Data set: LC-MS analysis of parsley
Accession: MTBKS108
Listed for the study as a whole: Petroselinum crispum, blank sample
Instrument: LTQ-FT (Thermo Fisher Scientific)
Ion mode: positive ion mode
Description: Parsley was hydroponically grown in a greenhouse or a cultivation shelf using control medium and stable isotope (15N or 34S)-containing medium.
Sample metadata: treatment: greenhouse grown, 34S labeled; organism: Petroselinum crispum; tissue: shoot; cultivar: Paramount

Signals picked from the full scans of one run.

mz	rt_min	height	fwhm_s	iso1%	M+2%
650.0351	83.34	2.4e4	17	-	-
581.6117	83.34	2.3e4	14	-	-
535.1967	83.48	2.4e4	17	28	-
183.0863	83.48	2.1e4	36	-	-
455.2404	83.83	2.8e4	30	29	-
433.2583	83.86	1.0e5	26	26	-
471.2143	83.86	3.9e4	24	-	-
213.1485	84.12	2.8e4	17	13	-
392.2795	84.30	2.2e4	21	18	-
357.2423	84.34	4.4e4	21	22	4
344.2297	84.37	2.8e4	7	-	-
679.4055	84.61	7.0e4	19	39	7
517.3525	84.61	6.6e4	17	28	4
661.3952	84.64	2.7e4	19	35	11
341.2111	84.64	2.4e4	24	25	19
719.3981	84.64	2.4e4	22	41	-
327.2713	85.16	2.3e4	92	-	-
814.5313	85.42	3.2e4	25	46	-
480.3084	85.53	5.4e4	40	27	-
730.4376	85.68	2.3e4	20	38	12
327.2713	85.79	2.1e4	86	25	-
746.4689	85.90	2.9e4	28	45	11
207.1015	86.01	6.3e4	21	12	-
355.2841	86.12	2.1e4	23	21	-
522.2827	86.15	4.8e4	42	27	-
499.3264	86.15	3.0e4	21	26	-
207.1016	86.19	5.2e4	14	-	-
233.0440	86.29	2.1e4	12	-	-
700.4269	86.35	2.8e4	26	43	9
601.2071	86.38	2.5e4	18	36	-
618.2332	86.42	7.2e4	18	37	8
318.1335	86.42	5.6e4	22	16	-
233.0445	86.46	3.0e4	17	13	-
203.0329	87.18	2.8e4	10	-	-
203.0337	87.21	6.3e4	14	-	-
526.1799	87.28	2.2e4	22	-	-
649.9814	87.28	2.2e4	22	-	-
203.0337	87.31	8.0e4	20	8	-
541.1856	87.34	7.7e4	20	30	6
558.2122	87.34	2.4e4	24	42	-
581.5707	87.41	2.4e4	38	-	-
560.1590	87.41	2.1e4	22	54	-
568.1450	87.41	2.1e4	22	63	-
203.0339	87.44	7.4e4	14	14	-
284.2008	87.57	5.8e4	22	20	-
485.3414	87.57	3.5e4	16	33	-
522.3555	87.75	6.8e4	30	29	-
578.3207	87.75	4.5e4	21	18	38
546.3192	87.82	3.3e4	26	33	-
327.2713	87.93	2.3e4	15	21	5
712.4269	88.12	2.8e4	20	39	-
357.2423	88.34	8.8e4	20	21	3
534.2945	88.34	8.4e4	20	14	8
327.2713	88.34	2.4e4	36	-	-
401.1958	88.38	2.9e4	20	24	-
436.2330	88.41	7.2e4	20	22	-
419.2065	88.41	3.9e4	20	23	-
490.2682	89.05	6.9e4	20	15	9
716.4582	89.09	3.1e4	18	41	-
658.4163	89.24	6.1e4	25	36	7
758.4689	89.46	2.1e4	81	45	-
446.2421	89.87	3.0e4	22	19	11
510.3638	90.28	2.7e4	22	25	-
478.3165	90.35	2.1e4	25	28	-
235.1692	90.76	4.3e4	13	18	-
373.1776	90.80	3.5e4	22	22	9
357.2036	90.80	3.4e4	22	18	-
691.4058	91.06	4.9e4	20	43	11
529.3528	91.06	3.4e4	20	33	-
731.3985	91.06	3.2e4	20	40	9
747.3725	91.10	3.1e4	20	40	9
742.4744	91.40	5.0e4	19	35	10
618.4281	91.60	7.7e4	23	33	9
601.4258	91.60	3.4e4	21	40	11
583.4150	91.60	2.5e4	18	43	10
853.4952	91.76	6.1e4	55	-	-
893.4883	91.84	2.8e4	50	47	17
909.4619	91.84	2.2e4	55	54	14
854.4988	91.87	2.9e4	48	33	8
691.4422	91.91	2.8e4	53	42	-
742.4744	92.03	3.8e4	23	38	9
689.3881	92.40	2.3e4	21	41	7
705.3618	92.40	2.2e4	21	42	-
327.2714	92.56	2.6e4	390	-	-
752.3847	93.39	3.5e4	23	39	11
398.1963	93.80	3.8e4	22	21	-
512.2730	93.91	4.1e4	11	-	-
471.2465	93.91	2.0e4	25	17	-
635.4315	94.02	2.8e4	51	41	-
730.4747	94.02	2.7e4	33	34	-
617.4207	94.02	2.3e4	53	-	-
279.1592	94.39	5.0e4	24	-	-
264.2323	94.39	2.1e4	27	22	-
468.2384	94.43	3.1e4	24	30	-
421.2013	94.69	2.9e4	29	26	-
701.4578	95.09	2.0e4	44	-	-
716.4596	95.13	3.3e4	46	45	-
704.4384	95.13	2.3e4	35	42	12
1378.8684	95.17	3.0e4	33	89	40
512.2736	95.28	3.5e4	9	15	-
